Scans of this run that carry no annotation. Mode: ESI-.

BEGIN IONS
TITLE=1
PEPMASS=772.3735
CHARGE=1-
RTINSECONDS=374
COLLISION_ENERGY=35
100.933 31
115.920 43
158.975 50
165.959 13
272.712 13
462.284 70
594.382 100
602.315 17
726.479 66
726.547 27
END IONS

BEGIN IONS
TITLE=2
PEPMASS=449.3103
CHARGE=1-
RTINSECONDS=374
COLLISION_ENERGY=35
74.009 80
246.884 83
298.278 88
336.655 100
END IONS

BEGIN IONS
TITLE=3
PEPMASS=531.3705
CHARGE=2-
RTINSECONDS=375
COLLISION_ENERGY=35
147.289 19
147.298 27
147.307 51
147.318 54
147.327 27
147.335 22
173.404 100
274.990 19
342.492 21
704.693 20
END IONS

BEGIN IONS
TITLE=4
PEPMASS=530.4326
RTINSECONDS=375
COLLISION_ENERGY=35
82.072 21
84.009 100
106.944 19
169.131 19
169.904 22
186.238 20
480.547 23
END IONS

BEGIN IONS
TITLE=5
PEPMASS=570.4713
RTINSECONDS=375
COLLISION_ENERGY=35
100.903 8
231.800 9
248.912 9
307.861 10
343.307 9
391.233 27
392.235 33
524.332 30
524.467 100
546.607 10
END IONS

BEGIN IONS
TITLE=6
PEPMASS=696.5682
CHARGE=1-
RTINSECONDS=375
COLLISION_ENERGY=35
100.953 77
194.910 100
243.138 87
244.251 89
520.371 99
END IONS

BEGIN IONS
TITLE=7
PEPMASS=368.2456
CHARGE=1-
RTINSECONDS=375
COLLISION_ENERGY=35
89.880 19
141.162 24
192.219 21
199.044 45
224.076 59
226.020 23
268.065 25
296.097 55
324.092 100
328.874 20
END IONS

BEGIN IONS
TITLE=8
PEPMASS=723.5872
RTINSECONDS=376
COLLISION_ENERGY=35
89.993 64
443.069 72
488.498 72
494.584 66
494.805 77
528.847 100
680.101 76
END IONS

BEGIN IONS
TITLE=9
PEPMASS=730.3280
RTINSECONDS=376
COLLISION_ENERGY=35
83.894 8
92.077 8
100.934 25
115.921 15
158.976 20
375.240 10
462.288 73
552.339 68
594.386 53
684.436 100
END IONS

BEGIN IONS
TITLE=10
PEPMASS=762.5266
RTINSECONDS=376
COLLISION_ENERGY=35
96.940 15
102.858 18
148.930 24
299.752 30
374.430 31
561.155 34
581.500 34
716.568 68
726.550 92
762.532 100
END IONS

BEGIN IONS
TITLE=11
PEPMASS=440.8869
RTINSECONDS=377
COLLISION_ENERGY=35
146.960 52
174.955 100
234.273 17
299.187 18
304.912 96
344.015 17
394.482 18
422.409 17
END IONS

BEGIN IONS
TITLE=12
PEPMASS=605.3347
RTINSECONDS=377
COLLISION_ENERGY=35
100.933 100
112.985 15
115.920 45
158.975 43
201.203 11
251.259 12
279.232 43
344.712 13
516.156 15
559.471 41
END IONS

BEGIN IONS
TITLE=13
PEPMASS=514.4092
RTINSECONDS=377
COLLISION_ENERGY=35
88.873 17
148.062 19
174.955 100
225.774 17
242.942 33
438.395 28
END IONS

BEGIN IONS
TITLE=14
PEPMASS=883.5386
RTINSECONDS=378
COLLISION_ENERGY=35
93.118 48
115.931 67
222.960 94
557.562 100
END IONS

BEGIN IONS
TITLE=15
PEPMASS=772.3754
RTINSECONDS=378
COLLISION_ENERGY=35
89.024 3
100.933 4
158.974 7
225.220 3
462.284 11
546.487 14
564.494 6
594.381 10
726.479 10
726.549 100
END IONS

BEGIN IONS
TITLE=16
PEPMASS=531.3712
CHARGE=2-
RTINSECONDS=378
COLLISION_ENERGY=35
146.082 8
173.400 24
173.409 100
182.892 9
185.499 8
194.124 8
226.146 9
308.028 10
342.233 8
502.117 9
END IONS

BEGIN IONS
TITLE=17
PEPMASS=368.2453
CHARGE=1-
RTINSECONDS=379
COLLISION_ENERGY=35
74.076 22
156.998 22
169.045 25
183.050 22
199.044 27
224.076 71
268.066 29
296.098 60
317.889 22
324.092 100
END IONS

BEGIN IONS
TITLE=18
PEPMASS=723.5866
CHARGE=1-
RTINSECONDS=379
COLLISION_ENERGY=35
85.977 74
93.982 71
220.215 81
310.218 70
325.269 79
369.180 73
481.263 90
541.414 100
707.496 70
END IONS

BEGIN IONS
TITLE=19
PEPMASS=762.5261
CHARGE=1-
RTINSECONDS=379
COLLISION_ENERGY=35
180.802 11
277.861 12
330.680 13
335.162 12
461.836 14
507.715 13
627.520 21
628.522 100
718.569 64
726.551 37
END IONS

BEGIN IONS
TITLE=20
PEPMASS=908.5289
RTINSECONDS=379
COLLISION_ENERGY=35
96.948 62
104.003 57
112.985 75
126.832 75
165.020 79
295.795 95
305.285 86
737.230 100
END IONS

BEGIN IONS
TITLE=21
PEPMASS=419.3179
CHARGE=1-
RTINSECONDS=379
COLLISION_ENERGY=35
81.109 22
89.024 100
148.956 44
309.001 23
323.728 24
330.233 22
357.282 69
END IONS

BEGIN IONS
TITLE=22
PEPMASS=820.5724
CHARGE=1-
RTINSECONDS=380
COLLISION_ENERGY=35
100.933 62
112.985 79
158.975 100
160.984 64
225.971 78
266.988 58
271.133 63
373.389 71
639.756 73
773.495 72
END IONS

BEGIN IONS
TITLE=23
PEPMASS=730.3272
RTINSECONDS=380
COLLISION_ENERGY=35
100.934 37
115.921 19
158.976 22
294.779 12
359.419 13
375.238 12
462.289 97
552.339 85
594.386 66
684.436 100
END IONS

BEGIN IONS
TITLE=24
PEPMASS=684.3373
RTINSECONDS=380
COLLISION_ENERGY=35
112.985 38
132.162 15
137.140 13
465.925 18
505.318 30
506.321 100
550.470 15
638.416 51
END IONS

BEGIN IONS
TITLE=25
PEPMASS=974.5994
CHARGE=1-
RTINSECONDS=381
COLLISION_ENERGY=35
235.130 43
237.789 40
249.835 36
265.313 38
472.230 46
545.876 42
610.505 44
631.137 37
796.377 40
860.605 100
END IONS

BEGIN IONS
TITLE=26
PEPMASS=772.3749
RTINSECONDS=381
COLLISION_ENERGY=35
100.933 6
158.974 6
225.221 6
462.284 10
546.486 15
564.497 7
594.380 13
726.477 14
726.549 100
726.624 4
END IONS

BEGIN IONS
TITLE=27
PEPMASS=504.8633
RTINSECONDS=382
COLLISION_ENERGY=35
148.014 29
164.926 100
174.955 82
196.089 33
198.199 28
232.913 45
317.676 30
403.300 29
END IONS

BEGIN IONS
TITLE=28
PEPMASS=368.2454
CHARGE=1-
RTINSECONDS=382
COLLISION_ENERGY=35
71.031 28
199.045 43
224.076 90
268.067 34
296.097 92
324.092 100
END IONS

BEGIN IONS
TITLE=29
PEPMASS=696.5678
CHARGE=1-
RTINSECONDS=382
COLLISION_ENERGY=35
86.869 89
91.958 88
112.031 100
117.969 100
197.903 94
310.219 81
331.363 97
474.124 94
626.918 86
END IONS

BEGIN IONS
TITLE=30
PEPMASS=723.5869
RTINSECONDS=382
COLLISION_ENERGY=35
139.039 81
210.809 95
494.331 83
542.250 82
593.294 100
END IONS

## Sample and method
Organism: Homo sapiens
MS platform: Obitrap ID-X Tribrid
Decomposition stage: Skeletonised
Method: HILIC, negative ESI, metabolomics
Material: tibial bone
Time: 790 days post-mortem
Clinical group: deceased body donor
Study: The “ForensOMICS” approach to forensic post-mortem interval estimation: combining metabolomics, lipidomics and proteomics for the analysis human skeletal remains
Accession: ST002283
